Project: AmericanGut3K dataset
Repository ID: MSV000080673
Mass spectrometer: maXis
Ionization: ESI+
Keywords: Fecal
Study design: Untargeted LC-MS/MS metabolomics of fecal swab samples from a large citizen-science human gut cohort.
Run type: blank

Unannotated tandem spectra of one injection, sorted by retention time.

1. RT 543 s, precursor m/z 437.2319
98.9853, 100 / 100.9875, 5 / 136.1184, 5 / 203.1172, 4 / 259.1638, 4 / 294.0038, 5 / 321.1436, 7 / 337.1418, 5 / 343.8872, 6 / 437.2367, 72

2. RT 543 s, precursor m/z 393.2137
149.0258, 12 / 199.1713, 8 / 251.0497, 9 / 256.9944, 8 / 301.0752, 11 / 352.2964, 7 / 359.9031, 8 / 371.8067, 8 / 391.2587, 9 / 393.2085, 100

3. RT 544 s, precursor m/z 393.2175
124.0873, 45 / 131.0828, 44 / 134.0939, 86 / 145.0180, 39 / 156.0074, 39 / 167.0377, 58 / 190.9002, 100 / 252.0493, 53 / 369.8001, 55 / 391.0649, 45

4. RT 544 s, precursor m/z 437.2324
98.9849, 100 / 100.0834, 3 / 116.9939, 4 / 137.1298, 4 / 177.1122, 4 / 326.1848, 4 / 421.3604, 5 / 435.1741, 4 / 435.2774, 5 / 437.2337, 43

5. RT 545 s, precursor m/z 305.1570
136.0757, 7 / 147.1135, 4 / 158.9222, 5 / 202.8935, 3 / 212.2468, 6 / 220.9090, 4 / 283.6966, 6 / 287.1467, 5 / 303.1541, 7 / 305.1582, 100

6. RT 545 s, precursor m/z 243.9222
85.1026, 8 / 116.9716, 4 / 140.0380, 5 / 141.0359, 5 / 171.0336, 4 / 184.8864, 15 / 186.9921, 4 / 192.8977, 4 / 238.9155, 8 / 242.2836, 100

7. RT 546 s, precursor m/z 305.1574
91.0564, 4 / 127.0147, 6 / 162.9946, 4 / 174.8851, 6 / 243.9073, 5 / 244.1668, 5 / 259.1674, 6 / 261.0778, 4 / 303.1429, 6 / 305.1585, 100

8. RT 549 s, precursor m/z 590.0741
108.0836, 5 / 145.0959, 5 / 175.1338, 12 / 309.3225, 6 / 310.3131, 6 / 320.8709, 4 / 559.0533, 7 / 587.5460, 100 / 588.5554, 47 / 590.0785, 9

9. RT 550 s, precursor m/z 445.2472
80.0572, 13 / 192.9975, 16 / 213.1092, 15 / 268.9441, 13 / 298.2160, 13 / 356.1665, 20 / 365.1517, 15 / 399.2356, 19 / 443.3054, 39 / 443.3354, 100

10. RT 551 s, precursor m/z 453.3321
116.9995, 13 / 137.0017, 10 / 187.0366, 70 / 198.8602, 11 / 203.1279, 10 / 210.9243, 9 / 217.1110, 11 / 360.9178, 8 / 451.2039, 11 / 453.3374, 100

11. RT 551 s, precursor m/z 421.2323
133.0903, 10 / 143.0728, 6 / 146.9830, 11 / 149.0220, 6 / 161.1309, 7 / 251.0885, 8 / 321.1526, 8 / 360.2683, 6 / 419.2833, 8 / 421.2353, 100

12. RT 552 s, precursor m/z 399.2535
83.0852, 20 / 90.9765, 8 / 101.0957, 26 / 190.0079, 8 / 199.0719, 36 / 296.2943, 11 / 299.1614, 62 / 357.7061, 12 / 375.0159, 8 / 399.2491, 100

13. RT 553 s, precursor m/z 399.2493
101.0975, 22 / 147.0668, 15 / 190.9021, 15 / 199.0748, 59 / 233.1463, 14 / 276.0365, 14 / 296.2950, 20 / 299.1601, 68 / 300.1669, 34 / 399.2540, 100

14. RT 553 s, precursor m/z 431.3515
89.0584, 13 / 98.9846, 16 / 151.0729, 17 / 165.0573, 22 / 167.0693, 32 / 203.1109, 21 / 207.1033, 16 / 415.2129, 23 / 429.2785, 54 / 431.3565, 100

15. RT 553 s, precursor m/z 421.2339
117.0941, 5 / 165.1611, 7 / 205.0841, 7 / 221.0526, 6 / 299.1612, 6 / 321.1418, 21 / 331.2033, 6 / 358.1927, 9 / 419.2723, 8 / 421.2349, 100

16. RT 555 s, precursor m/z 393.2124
90.9818, 8 / 124.0918, 10 / 150.1259, 8 / 176.0302, 6 / 193.0112, 5 / 236.8882, 8 / 302.7374, 5 / 363.2251, 6 / 391.2556, 6 / 393.2113, 100

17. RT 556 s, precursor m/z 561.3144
281.2910, 12 / 282.2794, 58 / 283.2534, 7 / 283.2745, 7 / 309.3214, 21 / 310.3097, 100 / 327.3438, 11 / 559.3828, 47 / 559.5233, 9 / 561.3207, 57

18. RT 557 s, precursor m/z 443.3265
194.0712, 48 / 301.6761, 47 / 341.2030, 43 / 342.2401, 47 / 363.2229, 43 / 399.2395, 78 / 400.2352, 100 / 424.3431, 45 / 425.2870, 64 / 441.3347, 95

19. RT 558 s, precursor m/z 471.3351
140.9616, 57 / 162.8902, 54 / 172.0941, 59 / 177.0970, 48 / 190.9079, 50 / 289.0163, 63 / 365.3388, 54 / 468.4285, 54 / 469.2884, 70 / 469.3278, 100

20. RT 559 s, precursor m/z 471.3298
130.0559, 6 / 133.0870, 5 / 137.0174, 9 / 166.0994, 7 / 231.9975, 7 / 410.2384, 5 / 439.3058, 6 / 469.2286, 9 / 469.5625, 6 / 471.3297, 100

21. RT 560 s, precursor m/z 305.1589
123.0830, 4 / 147.0379, 6 / 156.8925, 6 / 184.8849, 4 / 192.9145, 5 / 212.2397, 10 / 226.1886, 8 / 277.1734, 4 / 303.1465, 8 / 305.1574, 100

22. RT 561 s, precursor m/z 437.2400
98.9846, 100 / 116.9950, 16 / 225.1630, 8 / 267.1672, 6 / 321.1463, 6 / 344.0142, 5 / 358.1124, 5 / 369.7519, 9 / 435.1946, 7 / 437.2364, 100

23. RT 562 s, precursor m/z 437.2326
87.0448, 4 / 98.9843, 97 / 203.0546, 4 / 242.0731, 5 / 267.1697, 4 / 321.1402, 14 / 356.1723, 4 / 412.0210, 4 / 435.2199, 13 / 437.2357, 100

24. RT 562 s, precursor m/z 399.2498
82.9421, 15 / 93.0734, 14 / 101.0979, 15 / 199.0456, 11 / 199.0750, 46 / 200.0728, 21 / 208.9163, 11 / 299.1597, 56 / 320.2064, 18 / 399.2461, 100

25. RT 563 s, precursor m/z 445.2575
111.1188, 8 / 165.1600, 8 / 183.9488, 10 / 359.0332, 7 / 399.2385, 26 / 399.6602, 7 / 424.3799, 10 / 443.2489, 11 / 443.2979, 23 / 443.3344, 100

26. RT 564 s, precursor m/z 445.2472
118.0006, 10 / 140.0422, 9 / 167.0524, 9 / 202.8940, 9 / 244.0471, 10 / 253.7992, 9 / 388.3005, 9 / 399.2336, 27 / 402.0416, 11 / 443.3375, 100

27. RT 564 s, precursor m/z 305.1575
91.0547, 11 / 156.8879, 5 / 162.9918, 5 / 174.9028, 6 / 194.9058, 5 / 194.9818, 5 / 202.9044, 12 / 214.1168, 5 / 241.9270, 6 / 305.1576, 100

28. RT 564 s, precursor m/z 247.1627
80.9476, 6 / 84.0447, 6 / 124.0872, 100 / 148.0857, 24 / 165.1109, 4 / 206.1398, 8 / 207.1413, 5 / 225.0930, 6 / 233.0850, 5 / 239.9128, 4

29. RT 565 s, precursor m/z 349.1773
125.1016, 81 / 138.0525, 39 / 141.1624, 45 / 202.1016, 52 / 304.1406, 64 / 306.2585, 44 / 324.1310, 48 / 347.2027, 77 / 347.2368, 100 / 347.3437, 38

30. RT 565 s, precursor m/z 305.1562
80.9494, 8 / 138.9066, 7 / 156.8929, 4 / 158.9092, 3 / 210.9240, 3 / 261.9353, 3 / 303.1013, 6 / 303.1420, 7 / 303.3138, 8 / 305.1574, 100

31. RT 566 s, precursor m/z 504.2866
190.8990, 28 / 310.8281, 33 / 320.9537, 31 / 365.0757, 29 / 417.0710, 28 / 439.3065, 33 / 501.3071, 31 / 501.3683, 42 / 502.3573, 29 / 504.2880, 100

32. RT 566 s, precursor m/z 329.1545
97.0997, 6 / 124.0918, 7 / 133.0853, 7 / 172.1725, 8 / 225.0703, 6 / 270.2732, 7 / 312.2207, 9 / 312.3015, 6 / 327.3828, 18 / 329.1566, 100

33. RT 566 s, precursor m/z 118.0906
98.9503, 75 / 100.8939, 100

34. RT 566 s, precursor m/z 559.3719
87.0432, 23 / 173.1104, 10 / 329.3152, 11 / 475.9259, 12 / 515.3140, 11 / 516.3132, 12 / 556.3666, 17 / 556.5361, 17 / 557.3744, 24 / 559.3778, 100

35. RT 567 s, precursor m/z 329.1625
81.0778, 85 / 124.0929, 95 / 160.9123, 95 / 175.1481, 97 / 179.1783, 80 / 214.8797, 100 / 228.8838, 72 / 272.8885, 80 / 283.2889, 90 / 327.3871, 87

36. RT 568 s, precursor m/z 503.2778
233.0751, 6 / 241.1224, 5 / 263.2468, 5 / 345.8516, 6 / 399.2404, 13 / 457.2707, 5 / 483.8721, 5 / 501.2805, 5 / 501.3686, 19 / 503.2818, 100

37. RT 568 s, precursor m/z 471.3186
84.0907, 100 / 109.1024, 58 / 142.0813, 93 / 147.1188, 70 / 327.1905, 72 / 385.2689, 77 / 394.0322, 84 / 425.3241, 63 / 449.8312, 70 / 468.4113, 63

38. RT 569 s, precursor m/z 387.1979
81.0711, 6 / 133.0860, 6 / 219.0645, 5 / 324.3291, 5 / 341.1987, 20 / 361.2068, 6 / 371.2276, 8 / 385.2524, 23 / 385.2919, 15 / 387.2012, 100

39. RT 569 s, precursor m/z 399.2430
101.0980, 36 / 181.0872, 18 / 184.8932, 18 / 199.0758, 66 / 230.9675, 17 / 299.1584, 100 / 300.1681, 22 / 301.1634, 18 / 353.2722, 19 / 397.2875, 21

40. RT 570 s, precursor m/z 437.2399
98.9839, 38 / 221.0516, 8 / 239.1459, 5 / 282.1609, 6 / 307.1885, 5 / 346.9787, 6 / 421.3519, 10 / 435.1855, 8 / 435.2178, 15 / 437.2411, 100

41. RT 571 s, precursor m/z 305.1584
80.9485, 5 / 113.0603, 7 / 156.8943, 4 / 174.8942, 4 / 212.2360, 5 / 244.1715, 5 / 268.3118, 4 / 303.0886, 5 / 303.1348, 6 / 305.1588, 100

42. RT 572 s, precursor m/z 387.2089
89.0611, 22 / 177.1141, 19 / 283.1529, 35 / 321.1932, 24 / 325.3365, 19 / 339.3415, 20 / 341.1993, 35 / 385.1045, 22 / 385.2520, 100 / 385.2925, 87

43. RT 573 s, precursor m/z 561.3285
251.0159, 9 / 281.2977, 14 / 282.2787, 9 / 310.3154, 20 / 484.1452, 6 / 515.3174, 15 / 559.2148, 6 / 559.3782, 81 / 559.5209, 18 / 561.3280, 100

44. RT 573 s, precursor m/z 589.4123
80.9475, 23 / 175.1400, 10 / 237.1303, 10 / 299.0592, 10 / 310.3125, 17 / 421.2410, 16 / 587.3918, 11 / 587.4509, 18 / 587.5468, 100 / 589.4149, 35

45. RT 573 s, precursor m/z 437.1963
98.9183, 12 / 98.9850, 100 / 288.0597, 13 / 313.2021, 12 / 321.1347, 21 / 373.3152, 14 / 415.3356, 13 / 426.2316, 13 / 435.2113, 47 / 437.1955, 46

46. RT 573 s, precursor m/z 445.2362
168.9915, 11 / 230.1080, 8 / 299.0551, 7 / 329.1321, 8 / 337.0287, 10 / 341.1917, 11 / 359.2563, 8 / 400.2482, 13 / 443.3397, 78 / 445.2389, 100

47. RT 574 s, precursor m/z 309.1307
192.9100, 12 / 218.0250, 9 / 220.9090, 23 / 223.1280, 8 / 238.9273, 9 / 243.9245, 13 / 244.9281, 11 / 277.1742, 10 / 307.1538, 8 / 309.1321, 100

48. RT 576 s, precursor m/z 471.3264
133.0914, 6 / 137.0594, 4 / 186.9951, 6 / 241.0847, 6 / 264.8439, 4 / 303.8226, 5 / 304.1552, 6 / 468.3951, 6 / 469.2503, 7 / 471.3307, 100

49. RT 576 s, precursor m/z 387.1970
89.0563, 13 / 91.0526, 6 / 113.0852, 6 / 317.1955, 6 / 319.1816, 6 / 339.2700, 6 / 342.1949, 14 / 371.2254, 12 / 385.2585, 40 / 387.1990, 100

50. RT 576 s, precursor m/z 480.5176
268.3065, 3 / 270.2822, 4 / 365.0780, 4 / 375.7287, 4 / 419.2388, 3 / 438.3544, 5 / 442.8051, 3 / 459.8779, 4 / 478.5155, 3 / 480.5167, 100

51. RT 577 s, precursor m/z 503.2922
235.2386, 7 / 285.8081, 5 / 293.0607, 7 / 301.7686, 5 / 405.1952, 7 / 457.2677, 7 / 458.2770, 5 / 459.2976, 7 / 501.3717, 40 / 503.2860, 100

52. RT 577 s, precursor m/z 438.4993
98.9854, 24 / 107.9653, 11 / 257.1826, 10 / 283.1746, 9 / 361.1662, 9 / 380.2077, 14 / 396.4358, 9 / 424.3541, 10 / 436.2203, 14 / 438.5044, 100

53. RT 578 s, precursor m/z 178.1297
119.0507, 100 / 156.5577, 40

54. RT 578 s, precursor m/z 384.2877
145.0960, 40 / 195.1436, 37 / 239.0518, 32 / 241.1033, 39 / 338.3460, 45 / 341.1849, 90 / 357.0104, 34 / 374.8960, 33 / 382.1342, 31 / 384.2847, 100

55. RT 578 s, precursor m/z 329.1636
90.9718, 36 / 132.9863, 15 / 150.1361, 15 / 177.1164, 14 / 202.8933, 16 / 265.2125, 18 / 283.9224, 20 / 310.3001, 18 / 327.2501, 17 / 327.3800, 100

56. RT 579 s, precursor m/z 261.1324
90.9790, 2 / 131.0037, 1 / 135.0808, 2 / 166.0364, 3 / 174.9067, 3 / 216.9626, 2 / 226.1381, 2 / 243.2078, 2 / 259.1146, 2 / 261.1307, 100

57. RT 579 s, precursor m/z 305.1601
77.0375, 5 / 91.0553, 8 / 96.9257, 4 / 113.0630, 5 / 138.9094, 5 / 194.0251, 4 / 212.2363, 4 / 246.9930, 6 / 279.0937, 5 / 305.1559, 100

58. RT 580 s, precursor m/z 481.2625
86.0965, 8 / 195.1198, 8 / 213.0802, 8 / 223.0702, 9 / 232.0906, 8 / 293.0411, 9 / 337.2008, 10 / 440.7540, 8 / 479.2459, 9 / 481.2604, 100

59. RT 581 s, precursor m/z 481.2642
80.9485, 12 / 84.0821, 9 / 227.2153, 13 / 228.2324, 9 / 341.1139, 9 / 393.1675, 9 / 479.2362, 13 / 479.2784, 11 / 479.3262, 12 / 481.2617, 100

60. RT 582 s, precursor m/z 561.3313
99.0805, 10 / 196.0742, 10 / 282.2769, 15 / 299.2986, 10 / 310.3067, 12 / 457.2835, 10 / 515.3094, 12 / 559.3807, 100 / 559.5062, 20 / 559.5437, 13

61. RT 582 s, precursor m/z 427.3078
220.9490, 12 / 277.1270, 14 / 327.1846, 9 / 333.7505, 8 / 365.1306, 7 / 367.1090, 8 / 367.2862, 9 / 409.1178, 9 / 424.4867, 8 / 427.3015, 100

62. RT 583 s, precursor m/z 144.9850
84.9589, 7 / 103.9589, 12 / 117.9783, 6 / 121.9658, 100 / 123.9708, 5 / 131.9620, 34 / 144.9818, 43

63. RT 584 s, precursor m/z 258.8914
90.9766, 100 / 131.9577, 23 / 144.0464, 21 / 153.1008, 27 / 190.9693, 38 / 213.9828, 46 / 240.2554, 20 / 257.3014, 36

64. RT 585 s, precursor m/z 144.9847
103.9575, 6 / 121.9671, 100 / 122.9660, 5 / 131.9635, 17 / 144.9832, 44

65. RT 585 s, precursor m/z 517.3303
87.0527, 6 / 115.0753, 6 / 235.1933, 7 / 238.9496, 6 / 310.2188, 6 / 390.9725, 8 / 418.6649, 7 / 500.9849, 6 / 515.1710, 8 / 515.3526, 100

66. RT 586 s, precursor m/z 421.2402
105.0718, 21 / 146.9811, 83 / 221.0576, 16 / 321.1418, 100 / 322.1448, 32 / 352.9586, 18 / 363.1866, 23 / 377.3362, 17 / 391.3000, 16 / 419.2679, 17

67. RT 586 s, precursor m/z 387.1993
89.0601, 7 / 133.0867, 7 / 153.9689, 8 / 324.2481, 7 / 341.1961, 8 / 371.2205, 9 / 371.2578, 6 / 385.1823, 7 / 385.2620, 40 / 387.1987, 100

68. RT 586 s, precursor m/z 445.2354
83.0516, 5 / 84.0805, 5 / 225.1236, 6 / 341.1936, 5 / 398.9305, 6 / 399.2363, 7 / 429.1210, 7 / 443.2913, 14 / 443.3360, 23 / 445.2392, 100

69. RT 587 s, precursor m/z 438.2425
83.0848, 56 / 87.0434, 54 / 109.1095, 63 / 133.0913, 59 / 203.1299, 100 / 239.1432, 69 / 297.0346, 68 / 377.2689, 56 / 405.3766, 81 / 436.2365, 68

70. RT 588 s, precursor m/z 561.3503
80.9517, 8 / 177.0488, 8 / 282.2802, 23 / 309.3270, 15 / 310.3125, 17 / 515.3243, 20 / 559.2689, 13 / 559.3854, 100 / 559.5184, 43 / 559.8036, 8

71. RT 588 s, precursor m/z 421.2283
85.1038, 2 / 146.9830, 13 / 195.1207, 2 / 221.0570, 2 / 268.7545, 3 / 321.1473, 13 / 322.1480, 2 / 369.3662, 2 / 419.2732, 5 / 421.2326, 100

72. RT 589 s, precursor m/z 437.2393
98.9825, 6 / 115.0758, 6 / 127.1497, 4 / 203.1354, 5 / 236.0870, 4 / 321.1413, 6 / 415.0145, 4 / 435.0755, 6 / 435.2062, 8 / 437.2379, 100

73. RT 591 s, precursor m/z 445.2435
83.0765, 10 / 107.9650, 19 / 176.9667, 11 / 399.2293, 10 / 399.2506, 14 / 425.8320, 10 / 442.3247, 11 / 443.2999, 57 / 443.3350, 82 / 445.2377, 100

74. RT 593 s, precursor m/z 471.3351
138.9115, 4 / 170.0997, 4 / 248.8517, 5 / 262.1689, 5 / 307.1090, 7 / 335.1634, 5 / 355.2473, 4 / 407.2412, 5 / 469.3217, 6 / 471.3298, 100

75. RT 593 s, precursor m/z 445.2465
87.0461, 14 / 198.9765, 13 / 235.1330, 13 / 332.9020, 14 / 359.2542, 16 / 397.9823, 17 / 399.2348, 24 / 442.3536, 15 / 443.3009, 34 / 443.3357, 100

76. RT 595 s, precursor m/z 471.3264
95.0847, 3 / 156.1310, 3 / 172.9273, 5 / 340.2470, 3 / 403.2236, 3 / 442.0015, 4 / 468.5040, 3 / 468.7547, 3 / 469.2238, 4 / 471.3292, 100

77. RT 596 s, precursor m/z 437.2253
98.9845, 91 / 138.0616, 26 / 146.9840, 68 / 150.9349, 26 / 159.8970, 29 / 181.0789, 27 / 259.1639, 49 / 321.1466, 97 / 356.7360, 26 / 435.2129, 100

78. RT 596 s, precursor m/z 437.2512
90.9611, 97 / 115.0750, 89 / 181.1209, 81 / 227.2011, 78 / 322.1465, 83 / 348.1791, 78 / 354.0034, 94 / 372.1795, 78 / 373.8103, 94 / 435.2202, 100

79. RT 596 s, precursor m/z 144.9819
84.9610, 4 / 121.9664, 100 / 127.9653, 3 / 131.9617, 24 / 144.9817, 35

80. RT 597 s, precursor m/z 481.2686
81.0710, 68 / 112.9520, 68 / 328.2315, 66 / 337.1991, 90 / 415.0622, 62 / 421.1771, 64 / 459.3448, 56 / 465.3784, 56 / 478.3085, 90 / 479.2460, 100

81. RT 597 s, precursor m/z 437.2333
98.9833, 11 / 107.9655, 6 / 203.1292, 4 / 207.1269, 5 / 235.0344, 5 / 321.1177, 6 / 322.1513, 6 / 371.1658, 4 / 435.2146, 23 / 437.2343, 100

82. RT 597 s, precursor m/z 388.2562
125.9379, 21 / 220.9349, 37 / 291.2394, 23 / 296.3331, 23 / 341.1964, 83 / 345.2589, 22 / 371.2268, 100 / 385.2406, 28 / 386.2626, 28 / 386.2950, 22

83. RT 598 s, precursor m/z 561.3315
165.0859, 5 / 259.0912, 5 / 282.2740, 14 / 427.8239, 5 / 457.2753, 6 / 513.8884, 5 / 515.3242, 13 / 559.2882, 5 / 559.3740, 100 / 559.5105, 29

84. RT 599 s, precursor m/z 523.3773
190.8999, 84 / 196.0825, 33 / 270.2592, 42 / 283.2598, 54 / 286.9757, 42 / 505.8380, 37 / 507.4146, 36 / 521.2635, 35 / 521.3102, 100 / 523.3716, 55

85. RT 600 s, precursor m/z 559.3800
87.0454, 20 / 457.2758, 6 / 515.3149, 8 / 520.9750, 6 / 542.8716, 9 / 556.3662, 14 / 557.2974, 6 / 557.3821, 7 / 557.4229, 8 / 559.3798, 100

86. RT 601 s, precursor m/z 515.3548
167.0822, 8 / 171.0651, 8 / 181.9580, 8 / 241.0026, 8 / 256.2790, 11 / 484.5811, 9 / 512.5007, 14 / 513.3396, 16 / 513.5057, 17 / 515.3518, 100

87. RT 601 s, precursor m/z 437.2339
98.9858, 29 / 104.9929, 7 / 142.0767, 5 / 277.1192, 6 / 281.0553, 6 / 321.1404, 17 / 370.9393, 9 / 435.2332, 24 / 435.3626, 7 / 437.2352, 100

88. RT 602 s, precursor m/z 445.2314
107.9663, 36 / 149.0444, 22 / 164.0279, 21 / 213.1277, 23 / 371.2413, 21 / 389.2509, 25 / 399.2244, 34 / 443.2536, 62 / 443.2972, 100 / 443.3299, 81

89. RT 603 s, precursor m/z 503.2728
147.1038, 24 / 188.0959, 26 / 232.1292, 30 / 341.1926, 34 / 342.2086, 26 / 399.2311, 25 / 437.2319, 28 / 457.2765, 56 / 501.3242, 36 / 501.3746, 100

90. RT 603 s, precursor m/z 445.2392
90.9766, 6 / 138.0560, 6 / 141.0163, 6 / 276.8962, 9 / 341.1934, 7 / 359.2598, 7 / 399.2328, 12 / 404.9839, 6 / 443.3332, 32 / 445.2383, 100

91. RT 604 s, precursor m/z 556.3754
87.0449, 49 / 203.1309, 39 / 427.1941, 41 / 495.2181, 43 / 553.3499, 100 / 553.8270, 52 / 553.9298, 46 / 554.3560, 68 / 554.4377, 82 / 554.8743, 38

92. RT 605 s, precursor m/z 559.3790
80.0532, 5 / 87.0439, 25 / 203.1260, 7 / 299.1419, 7 / 353.1114, 5 / 406.9466, 7 / 515.3145, 6 / 556.5502, 7 / 557.3698, 6 / 559.3788, 100

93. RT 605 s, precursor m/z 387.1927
220.8389, 19 / 283.1490, 21 / 324.3215, 39 / 341.0106, 19 / 341.1925, 81 / 345.2058, 28 / 358.8562, 19 / 385.1435, 24 / 385.2480, 83 / 385.2963, 100

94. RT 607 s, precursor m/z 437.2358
98.9849, 20 / 137.1403, 6 / 197.0005, 4 / 213.0742, 5 / 302.9990, 6 / 321.0933, 8 / 321.1396, 11 / 335.1266, 5 / 435.2164, 18 / 437.2361, 100

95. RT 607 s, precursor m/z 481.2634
90.9780, 11 / 280.1346, 7 / 355.2138, 7 / 364.9746, 7 / 415.1552, 7 / 459.3575, 13 / 478.5013, 7 / 479.2601, 11 / 479.3335, 20 / 481.2644, 100

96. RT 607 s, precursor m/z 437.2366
87.0450, 9 / 98.9846, 15 / 119.0874, 4 / 204.0950, 5 / 216.1531, 5 / 381.1678, 4 / 395.2654, 4 / 435.2116, 10 / 435.2525, 5 / 437.2347, 100

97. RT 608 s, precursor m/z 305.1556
82.9402, 3 / 90.9777, 5 / 111.0816, 3 / 160.0011, 3 / 175.9282, 2 / 212.2325, 3 / 215.1388, 3 / 245.1430, 2 / 286.9944, 2 / 305.1587, 100

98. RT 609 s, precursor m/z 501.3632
101.0726, 17 / 165.9279, 13 / 242.8529, 13 / 297.1733, 11 / 375.9574, 12 / 399.2572, 12 / 440.0262, 13 / 457.2862, 15 / 499.3696, 24 / 501.3676, 100

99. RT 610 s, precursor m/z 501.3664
143.0545, 19 / 203.1353, 19 / 399.2408, 17 / 437.2476, 18 / 458.2750, 29 / 481.4392, 23 / 498.2885, 20 / 499.3025, 19 / 499.3724, 25 / 501.3647, 100

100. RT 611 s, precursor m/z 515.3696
230.9577, 72 / 256.2661, 74 / 392.9982, 87 / 459.1754, 100 / 478.8930, 77 / 497.4082, 87 / 505.2830, 85 / 513.3894, 72 / 513.5093, 82 / 513.8691, 90
